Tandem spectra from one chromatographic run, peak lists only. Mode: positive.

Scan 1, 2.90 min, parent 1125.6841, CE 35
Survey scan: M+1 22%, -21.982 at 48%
864.330 / 14
865.538 / 31
899.580 / 13
900.447 / 14
950.559 / 18
968.608 / 13
978.525 / 12
995.522 / 26
996.477 / 86
1038.485 / 14
1039.528 / 66
1063.567 / 23
1066.692 / 218
1067.590 / 1000
1068.631 / 75
1079.521 / 11
1097.580 / 43
1106.877 / 40
1107.652 / 223
1108.618 / 24

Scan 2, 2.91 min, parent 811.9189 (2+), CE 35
308.307 / 33
422.282 / 12
456.181 / 16
538.216 / 19
658.126 / 21
666.080 / 116
666.966 / 101
671.339 / 34
672.265 / 12
679.803 / 117
680.523 / 493
681.404 / 78
722.739 / 100
723.444 / 76
728.169 / 72
729.188 / 22
737.003 / 1000
737.908 / 84
788.403 / 99
789.089 / 54
793.223 / 18
793.911 / 56
794.559 / 27
994.383 / 21
995.382 / 32
1065.563 / 31
1066.462 / 67
1067.425 / 46
1164.550 / 72
1165.508 / 159
1166.467 / 92
1167.431 / 27
1221.605 / 29
1222.495 / 74
1223.490 / 62
1224.426 / 16

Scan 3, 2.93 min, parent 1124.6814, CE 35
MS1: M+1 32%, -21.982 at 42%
863.327 / 16
864.434 / 34
899.593 / 12
949.584 / 20
967.644 / 10
994.613 / 32
995.513 / 106
1022.648 / 16
1037.831 / 20
1038.656 / 48
1062.468 / 22
1065.671 / 272
1066.591 / 1000
1067.515 / 111
1096.588 / 35
1105.868 / 82
1106.599 / 207
1107.617 / 32

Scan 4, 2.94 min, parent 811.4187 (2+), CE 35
308.128 / 34
533.167 / 18
609.262 / 18
658.139 / 20
665.815 / 84
666.443 / 173
671.119 / 18
672.099 / 21
679.782 / 308
680.418 / 536
681.434 / 32
713.952 / 25
722.292 / 68
723.033 / 118
727.608 / 59
728.403 / 48
736.532 / 1000
737.413 / 248
779.855 / 21
788.072 / 135
788.931 / 59
792.796 / 30
793.570 / 76
794.523 / 18
994.506 / 53
995.333 / 29
1065.385 / 74
1066.369 / 60
1067.377 / 20
1164.399 / 177
1165.474 / 174
1166.490 / 56
1221.382 / 91
1222.427 / 102
1223.503 / 31
1359.489 / 23

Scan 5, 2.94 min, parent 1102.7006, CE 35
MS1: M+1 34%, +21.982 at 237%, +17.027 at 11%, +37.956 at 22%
339.182 / 120
356.990 / 24
358.161 / 24
391.372 / 75
485.236 / 211
486.373 / 179
487.301 / 25
503.900 / 41
505.201 / 39
514.250 / 51
515.078 / 29
536.200 / 60
598.365 / 29
600.388 / 28
607.168 / 114
608.215 / 163
620.539 / 29
633.238 / 37
647.282 / 178
648.222 / 266
665.272 / 710
666.230 / 1000
713.327 / 34
745.878 / 27
746.910 / 26
835.452 / 41
874.221 / 32
875.769 / 80
891.265 / 31
892.344 / 51
893.166 / 112
971.506 / 29
989.475 / 23
1044.275 / 334
1074.062 / 47
1084.459 / 372

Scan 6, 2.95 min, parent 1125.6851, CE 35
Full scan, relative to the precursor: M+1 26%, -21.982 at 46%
865.486 / 20
900.574 / 13
950.571 / 25
968.625 / 12
995.503 / 17
996.545 / 83
1023.519 / 10
1038.615 / 10
1039.610 / 45
1063.694 / 27
1065.481 / 14
1066.572 / 132
1067.564 / 1000
1068.666 / 82
1097.660 / 28
1107.511 / 272
1108.575 / 24

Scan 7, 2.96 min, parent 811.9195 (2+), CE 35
308.282 / 60
407.094 / 28
539.445 / 40
612.290 / 29
658.071 / 45
666.175 / 222
666.962 / 163
671.961 / 58
680.126 / 570
680.768 / 476
681.424 / 151
714.585 / 30
722.656 / 180
723.432 / 218
728.080 / 147
728.726 / 54
736.646 / 930
737.394 / 1000
738.309 / 43
788.625 / 277
789.390 / 66
793.160 / 47
794.043 / 117
995.408 / 67
1065.279 / 56
1066.469 / 133
1067.389 / 63
1137.507 / 47
1164.471 / 156
1165.487 / 291
1166.481 / 170
1167.470 / 44
1221.553 / 63
1222.488 / 136
1223.452 / 95
1224.513 / 51

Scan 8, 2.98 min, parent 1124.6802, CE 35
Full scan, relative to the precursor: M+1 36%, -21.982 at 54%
768.368 / 11
820.352 / 10
863.556 / 17
864.544 / 34
899.559 / 24
949.486 / 24
967.404 / 10
994.580 / 16
995.538 / 91
1038.536 / 64
1062.618 / 18
1065.789 / 241
1066.570 / 1000
1067.539 / 88
1096.541 / 28
1106.018 / 82
1106.633 / 205
1107.569 / 28

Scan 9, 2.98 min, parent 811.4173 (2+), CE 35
308.187 / 27
421.192 / 13
456.315 / 16
538.302 / 14
609.235 / 14
657.163 / 14
666.103 / 216
666.907 / 42
671.215 / 19
679.745 / 276
680.419 / 463
681.350 / 25
722.326 / 68
723.047 / 113
727.634 / 41
728.312 / 30
736.576 / 1000
737.448 / 152
780.477 / 12
787.707 / 67
788.450 / 107
793.076 / 50
793.999 / 42
994.372 / 40
995.431 / 30
1065.384 / 71
1066.434 / 56
1136.560 / 15
1137.617 / 15
1164.428 / 177
1165.500 / 153
1166.430 / 42
1221.486 / 79
1222.482 / 82
1223.482 / 21
1358.450 / 13

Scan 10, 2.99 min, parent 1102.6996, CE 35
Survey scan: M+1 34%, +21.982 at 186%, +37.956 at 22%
339.190 / 99
358.149 / 34
372.191 / 21
391.193 / 34
485.280 / 209
486.251 / 182
487.364 / 98
504.409 / 73
505.194 / 48
514.284 / 55
536.293 / 36
537.355 / 24
598.243 / 32
607.045 / 59
608.232 / 135
619.389 / 20
632.867 / 28
633.467 / 75
638.311 / 35
647.514 / 200
648.378 / 241
665.345 / 999
666.351 / 1000
746.170 / 87
779.176 / 23
834.284 / 59
835.188 / 59
892.359 / 74
893.207 / 68
943.500 / 24
971.541 / 112
988.362 / 26
989.448 / 91
1044.382 / 339
1056.627 / 22
1084.596 / 321

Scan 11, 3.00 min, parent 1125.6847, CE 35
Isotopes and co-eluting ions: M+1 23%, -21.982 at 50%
863.915 / 13
864.678 / 15
865.446 / 25
899.599 / 11
900.511 / 17
913.559 / 10
950.611 / 16
995.489 / 24
996.571 / 102
1038.988 / 21
1039.705 / 56
1063.544 / 18
1065.849 / 16
1066.737 / 218
1067.592 / 1000
1068.604 / 72
1097.489 / 33
1106.952 / 42
1107.651 / 259
1108.572 / 17

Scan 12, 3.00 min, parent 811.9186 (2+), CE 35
308.254 / 22
457.198 / 15
533.330 / 16
666.161 / 132
666.939 / 102
671.778 / 34
680.152 / 402
680.962 / 411
682.434 / 17
688.956 / 17
723.060 / 191
724.026 / 27
728.068 / 72
728.703 / 26
736.967 / 1000
737.901 / 145
780.413 / 25
788.594 / 156
789.406 / 36
793.966 / 133
795.048 / 29
994.277 / 25
995.275 / 42
996.340 / 20
1065.521 / 41
1066.481 / 73
1067.411 / 35
1164.405 / 77
1165.420 / 152
1166.490 / 100
1167.554 / 27
1183.022 / 21
1221.484 / 25
1222.458 / 70
1223.487 / 79
1224.373 / 22

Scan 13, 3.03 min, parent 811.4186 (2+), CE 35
308.201 / 23
421.306 / 23
439.151 / 16
456.266 / 13
538.271 / 20
555.203 / 14
611.326 / 16
657.179 / 15
666.046 / 222
666.943 / 50
671.553 / 21
680.042 / 663
680.952 / 148
713.872 / 14
722.285 / 56
722.964 / 149
727.687 / 61
728.552 / 28
736.588 / 1000
737.455 / 163
780.060 / 24
787.782 / 62
788.486 / 135
789.394 / 17
793.174 / 58
794.052 / 64
994.396 / 46
995.394 / 40
1065.366 / 86
1066.416 / 64
1164.470 / 191
1165.479 / 149
1166.470 / 52
1221.426 / 79
1222.433 / 108
1223.470 / 35

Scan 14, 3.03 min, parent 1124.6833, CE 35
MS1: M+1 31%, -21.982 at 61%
863.325 / 18
864.523 / 32
881.478 / 12
899.539 / 18
948.594 / 12
949.540 / 19
994.468 / 38
995.492 / 88
1037.572 / 26
1038.563 / 77
1062.578 / 21
1065.652 / 437
1066.553 / 1000
1067.669 / 84
1078.441 / 10
1096.543 / 54
1105.674 / 88
1106.588 / 249
1107.645 / 16

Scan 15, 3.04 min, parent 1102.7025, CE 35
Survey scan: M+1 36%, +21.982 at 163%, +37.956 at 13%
311.278 / 22
339.128 / 148
340.193 / 47
485.199 / 170
486.290 / 169
487.230 / 46
504.215 / 48
505.222 / 32
514.269 / 20
536.223 / 38
598.323 / 19
607.397 / 87
608.205 / 91
620.433 / 24
622.071 / 23
632.294 / 29
633.248 / 51
647.398 / 219
648.272 / 246
665.215 / 760
666.272 / 1000
713.186 / 27
745.401 / 44
746.289 / 38
834.318 / 27
835.163 / 28
860.309 / 46
875.087 / 29
876.195 / 50
892.217 / 57
893.317 / 40
988.793 / 19
989.554 / 47
1044.354 / 311
1074.445 / 41
1084.517 / 463

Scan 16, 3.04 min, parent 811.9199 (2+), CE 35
290.218 / 30
308.167 / 49
657.849 / 32
665.672 / 63
666.507 / 317
667.476 / 44
680.100 / 540
680.955 / 638
682.075 / 38
722.719 / 144
723.370 / 126
724.096 / 23
727.734 / 42
728.344 / 67
729.191 / 33
736.660 / 781
737.401 / 1000
780.463 / 21
788.614 / 192
789.648 / 41
793.968 / 190
794.886 / 25
994.474 / 49
995.411 / 75
1065.427 / 54
1066.422 / 104
1067.365 / 65
1138.359 / 24
1164.445 / 102
1165.498 / 244
1166.480 / 202
1167.521 / 24
1221.363 / 51
1222.491 / 156
1223.484 / 95
1360.604 / 30

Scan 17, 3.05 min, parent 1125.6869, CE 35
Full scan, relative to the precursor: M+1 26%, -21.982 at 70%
864.386 / 11
865.409 / 32
900.440 / 12
950.564 / 13
995.451 / 22
996.568 / 77
1039.553 / 64
1063.604 / 17
1065.392 / 13
1066.674 / 164
1067.567 / 1000
1068.635 / 78
1079.551 / 11
1097.603 / 45
1107.510 / 274
1108.554 / 17

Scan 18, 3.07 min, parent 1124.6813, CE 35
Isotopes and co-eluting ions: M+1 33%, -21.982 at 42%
767.385 / 12
768.436 / 12
863.418 / 37
864.500 / 34
898.462 / 13
899.537 / 14
948.560 / 12
949.517 / 26
994.527 / 72
995.508 / 89
1037.542 / 41
1038.527 / 66
1061.627 / 12
1062.670 / 20
1065.544 / 698
1066.540 / 1000
1067.533 / 62
1095.624 / 26
1096.584 / 42
1105.583 / 162
1106.603 / 262
1107.637 / 15

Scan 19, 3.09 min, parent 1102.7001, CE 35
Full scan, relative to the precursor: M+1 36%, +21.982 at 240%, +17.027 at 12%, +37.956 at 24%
339.122 / 72
372.249 / 26
373.456 / 17
391.280 / 50
392.374 / 40
456.324 / 24
485.285 / 142
486.215 / 160
487.299 / 25
515.175 / 18
536.138 / 33
537.289 / 31
599.418 / 18
607.296 / 67
608.254 / 114
632.348 / 33
633.366 / 28
637.361 / 19
638.444 / 19
647.159 / 186
648.246 / 227
665.228 / 597
666.211 / 1000
746.162 / 26
834.369 / 37
835.304 / 48
860.299 / 52
892.290 / 47
893.243 / 100
893.879 / 18
971.551 / 58
989.225 / 76
1043.087 / 24
1044.345 / 278
1083.673 / 50
1084.507 / 335

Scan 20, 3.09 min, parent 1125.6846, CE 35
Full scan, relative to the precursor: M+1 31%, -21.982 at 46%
769.411 / 16
864.485 / 19
865.490 / 30
899.436 / 15
900.448 / 11
950.669 / 13
968.689 / 14
995.656 / 33
996.497 / 94
1038.721 / 14
1039.557 / 63
1063.575 / 33
1066.915 / 313
1067.593 / 1000
1068.669 / 89
1079.454 / 12
1097.570 / 47
1106.975 / 36
1107.589 / 277
1108.570 / 39

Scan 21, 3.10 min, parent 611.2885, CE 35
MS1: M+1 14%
174.132 / 24
175.110 / 16
195.113 / 131
196.033 / 70
197.095 / 16
225.195 / 14
236.197 / 70
237.217 / 31
337.156 / 23
348.205 / 15
349.194 / 15
365.289 / 68
366.236 / 96
367.241 / 34
368.265 / 44
369.216 / 84
370.286 / 22
381.325 / 18
397.180 / 353
398.203 / 815
399.274 / 170
405.315 / 17
414.275 / 24
435.364 / 34
436.257 / 83
437.206 / 123
438.242 / 25
448.267 / 505
449.215 / 1000
450.161 / 212
561.292 / 14
578.174 / 211
579.308 / 64
581.208 / 24
591.968 / 15
593.137 / 37

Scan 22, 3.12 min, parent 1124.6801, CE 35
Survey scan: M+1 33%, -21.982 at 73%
768.446 / 13
863.492 / 24
864.437 / 40
898.389 / 14
899.489 / 16
948.508 / 12
949.554 / 27
967.635 / 12
994.478 / 55
995.512 / 98
1022.676 / 15
1037.508 / 26
1038.537 / 51
1061.565 / 11
1062.538 / 17
1065.516 / 548
1066.522 / 1000
1067.542 / 74
1095.503 / 14
1096.510 / 35
1105.695 / 151
1106.613 / 227
1107.655 / 16

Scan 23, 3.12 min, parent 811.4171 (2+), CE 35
308.162 / 30
439.090 / 26
456.193 / 25
538.342 / 14
657.705 / 20
666.051 / 222
666.905 / 32
671.217 / 19
680.033 / 631
680.993 / 91
713.809 / 15
722.317 / 107
722.978 / 110
727.608 / 62
728.536 / 26
736.519 / 1000
737.488 / 169
780.400 / 16
788.019 / 153
788.979 / 36
793.254 / 78
794.088 / 34
994.249 / 44
995.326 / 26
1065.434 / 102
1066.495 / 51
1067.305 / 14
1137.473 / 12
1164.377 / 176
1165.432 / 135
1166.509 / 38
1221.496 / 86
1222.516 / 67
1223.478 / 26
1358.525 / 13
1359.528 / 13

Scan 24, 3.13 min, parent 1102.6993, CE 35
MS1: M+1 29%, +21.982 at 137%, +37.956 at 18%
312.245 / 24
339.255 / 91
340.223 / 60
357.203 / 24
391.220 / 28
485.269 / 170
486.268 / 235
487.244 / 45
504.096 / 42
505.303 / 64
515.276 / 48
519.427 / 23
535.575 / 20
536.406 / 35
537.153 / 56
599.389 / 30
607.174 / 105
608.293 / 172
620.030 / 21
633.198 / 60
638.328 / 38
647.193 / 115
648.348 / 273
665.215 / 798
666.329 / 1000
713.316 / 31
834.425 / 25
835.253 / 87
892.487 / 83
893.427 / 131
971.380 / 68
989.570 / 55
1043.880 / 160
1044.502 / 216
1083.751 / 61
1084.537 / 387

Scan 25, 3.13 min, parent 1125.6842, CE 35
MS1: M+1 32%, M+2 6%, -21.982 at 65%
769.494 / 13
864.617 / 14
865.492 / 21
883.467 / 11
899.484 / 16
900.487 / 11
950.485 / 27
995.563 / 30
996.513 / 75
997.575 / 13
1038.553 / 14
1039.516 / 61
1063.659 / 25
1066.470 / 287
1067.512 / 1000
1068.646 / 76
1097.018 / 17
1097.671 / 35
1105.960 / 11
1106.807 / 63
1107.574 / 267
1108.646 / 19

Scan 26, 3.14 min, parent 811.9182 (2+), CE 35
308.174 / 37
456.265 / 43
539.268 / 32
666.129 / 233
666.985 / 203
671.638 / 34
680.163 / 446
680.910 / 652
681.944 / 37
723.079 / 315
723.890 / 56
728.498 / 100
736.711 / 758
737.410 / 1000
738.441 / 42
780.538 / 32
788.592 / 239
789.437 / 69
793.148 / 51
794.091 / 112
794.904 / 27
994.401 / 30
995.264 / 60
996.411 / 36
1065.451 / 55
1066.536 / 96
1067.419 / 65
1068.559 / 43
1164.460 / 108
1165.500 / 244
1166.480 / 216
1167.518 / 36
1221.562 / 55
1222.499 / 117
1223.478 / 98
1360.620 / 28

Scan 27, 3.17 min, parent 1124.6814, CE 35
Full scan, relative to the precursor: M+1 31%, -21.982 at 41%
863.497 / 28
864.448 / 34
882.478 / 12
898.478 / 17
899.506 / 18
948.499 / 16
949.537 / 21
966.601 / 13
994.492 / 63
995.542 / 85
1037.466 / 36
1038.522 / 57
1061.645 / 11
1062.679 / 19
1065.500 / 616
1066.533 / 1000
1067.470 / 71
1095.580 / 22
1096.592 / 30
1105.578 / 132
1106.583 / 251
1107.645 / 18

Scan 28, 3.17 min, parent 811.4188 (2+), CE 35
308.202 / 34
421.152 / 15
439.323 / 18
456.181 / 16
533.558 / 14
538.283 / 24
555.439 / 16
665.832 / 112
666.498 / 150
671.098 / 20
680.047 / 682
680.996 / 131
714.118 / 19
722.572 / 181
723.397 / 39
727.710 / 69
728.489 / 25
736.585 / 1000
737.453 / 177
780.231 / 27
788.094 / 146
788.910 / 32
793.105 / 81
793.779 / 54
794.429 / 16
994.488 / 41
995.401 / 32
1065.396 / 94
1066.443 / 54
1067.448 / 16
1164.457 / 189
1165.448 / 168
1166.436 / 45
1221.527 / 110
1222.521 / 90
1223.563 / 27

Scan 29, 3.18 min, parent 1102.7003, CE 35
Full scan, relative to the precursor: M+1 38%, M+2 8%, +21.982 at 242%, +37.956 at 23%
339.136 / 73
357.322 / 41
372.376 / 28
391.360 / 44
392.060 / 23
485.280 / 182
486.270 / 301
487.189 / 114
504.273 / 73
505.268 / 43
514.275 / 49
515.228 / 22
537.081 / 40
598.481 / 24
599.333 / 36
607.267 / 133
608.242 / 137
632.360 / 62
633.358 / 61
647.281 / 148
648.368 / 273
665.176 / 837
666.189 / 1000
745.193 / 30
817.320 / 31
835.350 / 56
860.355 / 37
875.408 / 27
892.655 / 66
893.423 / 48
970.781 / 30
971.471 / 31
989.616 / 41
1044.267 / 385
1074.441 / 26
1084.467 / 393

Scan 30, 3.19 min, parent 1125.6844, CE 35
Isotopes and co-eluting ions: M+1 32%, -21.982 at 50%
769.406 / 16
864.493 / 26
865.508 / 48
899.379 / 18
900.453 / 16
950.533 / 24
995.690 / 30
996.616 / 78
1038.942 / 25
1039.624 / 50
1063.615 / 18
1066.605 / 265
1067.536 / 1000
1068.513 / 57
1079.703 / 12
1097.536 / 38
1106.858 / 38
1107.578 / 266
1108.581 / 11

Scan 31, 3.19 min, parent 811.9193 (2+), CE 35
308.217 / 45
456.114 / 23
657.352 / 28
666.168 / 284
666.969 / 146
671.989 / 24
680.190 / 728
680.960 / 452
681.892 / 39
713.901 / 25
723.050 / 346
723.929 / 60
727.853 / 70
728.594 / 54
736.691 / 924
737.387 / 1000
738.362 / 24
788.578 / 275
789.402 / 80
793.430 / 98
794.494 / 69
994.291 / 25
995.335 / 55
996.466 / 34
1065.421 / 79
1066.360 / 105
1067.358 / 69
1148.227 / 24
1164.506 / 135
1165.437 / 258
1166.446 / 145
1167.437 / 46
1221.683 / 80
1222.521 / 126
1223.506 / 89
1359.561 / 30

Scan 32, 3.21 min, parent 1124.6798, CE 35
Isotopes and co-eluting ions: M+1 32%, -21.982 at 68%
863.332 / 17
864.482 / 36
882.576 / 13
899.576 / 18
949.644 / 19
967.531 / 10
994.648 / 29
995.566 / 80
1037.629 / 16
1038.597 / 58
1062.634 / 14
1065.591 / 281
1066.539 / 1000
1067.631 / 67
1095.412 / 10
1096.448 / 35
1105.589 / 64
1106.542 / 256
1107.608 / 12

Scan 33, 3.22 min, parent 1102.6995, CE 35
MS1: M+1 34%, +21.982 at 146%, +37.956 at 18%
339.229 / 75
340.294 / 24
357.408 / 43
372.410 / 47
391.356 / 42
485.355 / 135
486.290 / 228
487.269 / 40
504.176 / 60
505.142 / 38
514.182 / 31
515.109 / 26
535.255 / 28
537.280 / 24
607.200 / 94
608.297 / 56
620.386 / 22
633.170 / 21
638.383 / 54
647.189 / 203
648.198 / 221
665.215 / 625
666.242 / 1000
835.172 / 33
858.625 / 22
860.495 / 24
874.456 / 22
892.296 / 65
893.530 / 69
971.405 / 65
989.160 / 65
989.801 / 28
1043.869 / 43
1044.513 / 250
1074.395 / 30
1084.469 / 401

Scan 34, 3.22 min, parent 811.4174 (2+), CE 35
308.224 / 59
456.239 / 29
538.207 / 25
555.192 / 23
665.733 / 166
666.417 / 194
667.223 / 37
671.876 / 32
679.708 / 458
680.326 / 511
680.943 / 179
722.381 / 165
723.012 / 167
727.499 / 87
728.397 / 89
736.219 / 668
736.936 / 1000
738.056 / 30
780.260 / 34
787.748 / 115
788.434 / 182
792.778 / 49
793.548 / 92
794.320 / 31
994.369 / 77
995.447 / 39
1065.431 / 142
1066.387 / 74
1067.378 / 36
1164.449 / 295
1165.466 / 254
1166.505 / 83
1221.557 / 102
1222.484 / 142
1223.471 / 34
1359.297 / 23

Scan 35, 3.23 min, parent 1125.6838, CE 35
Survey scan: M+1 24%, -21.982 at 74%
864.528 / 10
865.482 / 38
900.535 / 17
950.483 / 23
968.524 / 15
995.281 / 19
996.559 / 72
1038.965 / 10
1039.614 / 48
1063.656 / 14
1065.741 / 21
1067.411 / 1000
1068.492 / 66
1097.680 / 36
1107.513 / 270
1108.626 / 16

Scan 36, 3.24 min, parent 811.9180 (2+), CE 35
308.178 / 23
439.365 / 15
533.482 / 15
538.357 / 15
657.771 / 16
666.202 / 124
666.950 / 119
671.543 / 21
672.609 / 14
680.219 / 498
680.829 / 232
681.476 / 83
683.054 / 13
722.674 / 106
723.485 / 115
728.045 / 51
728.872 / 23
736.946 / 1000
737.958 / 119
788.544 / 164
789.420 / 47
793.677 / 71
794.477 / 47
994.393 / 37
995.469 / 30
1065.350 / 42
1066.359 / 71
1067.432 / 49
1137.476 / 16
1164.437 / 89
1165.470 / 185
1166.450 / 104
1167.534 / 23
1221.433 / 36
1222.485 / 91
1223.434 / 56

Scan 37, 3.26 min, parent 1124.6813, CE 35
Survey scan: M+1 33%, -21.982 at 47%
863.393 / 23
864.401 / 39
882.514 / 13
899.629 / 18
949.514 / 25
994.541 / 37
995.521 / 78
1037.531 / 17
1038.573 / 72
1062.689 / 24
1065.686 / 436
1066.554 / 1000
1067.625 / 67
1078.548 / 12
1096.640 / 39
1105.729 / 103
1106.560 / 292
1107.511 / 23

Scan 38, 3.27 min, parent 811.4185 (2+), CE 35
308.258 / 32
421.341 / 17
439.140 / 15
456.237 / 17
538.233 / 20
657.425 / 19
666.079 / 223
666.997 / 32
671.019 / 17
680.038 / 652
680.860 / 117
681.482 / 21
714.301 / 13
722.338 / 71
723.000 / 124
727.586 / 52
728.474 / 38
736.586 / 1000
737.448 / 163
788.069 / 138
788.865 / 39
793.223 / 58
793.965 / 50
994.390 / 55
995.464 / 33
1065.343 / 78
1066.420 / 63
1067.490 / 15
1137.535 / 13
1164.401 / 182
1165.406 / 150
1166.466 / 47
1221.418 / 95
1222.435 / 82
1223.398 / 23
1358.454 / 14

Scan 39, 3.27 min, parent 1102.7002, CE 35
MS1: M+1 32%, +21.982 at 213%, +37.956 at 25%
339.179 / 42
340.185 / 52
357.037 / 37
372.199 / 17
391.286 / 43
485.190 / 157
486.327 / 157
487.126 / 81
504.402 / 29
514.368 / 23
515.295 / 26
536.051 / 40
537.236 / 23
599.278 / 22
607.073 / 62
608.280 / 117
632.279 / 45
633.175 / 69
638.395 / 21
647.334 / 190
648.394 / 253
665.265 / 871
666.287 / 1000
745.383 / 22
834.170 / 20
835.187 / 53
860.218 / 62
892.407 / 83
893.444 / 110
971.452 / 42
989.447 / 37
1043.344 / 23
1044.257 / 234
1074.143 / 17
1083.824 / 49
1084.556 / 355

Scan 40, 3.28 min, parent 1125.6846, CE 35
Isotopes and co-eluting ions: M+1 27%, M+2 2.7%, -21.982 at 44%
864.361 / 15
865.460 / 33
899.559 / 11
913.392 / 14
950.630 / 20
968.641 / 10
995.773 / 20
996.501 / 74
1023.654 / 14
1038.550 / 15
1039.642 / 59
1063.560 / 19
1065.884 / 20
1066.781 / 214
1067.551 / 1000
1068.609 / 74
1097.629 / 37
1106.946 / 23
1107.609 / 266
1108.716 / 20

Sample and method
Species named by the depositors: Spinacia oleracea
Instrument: LTQ-FT (Thermo Fisher Scientific)
Sample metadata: cultivar: Nihon; organism: Spinacia oleracea; tissue: leaf; treatment: no film
Repository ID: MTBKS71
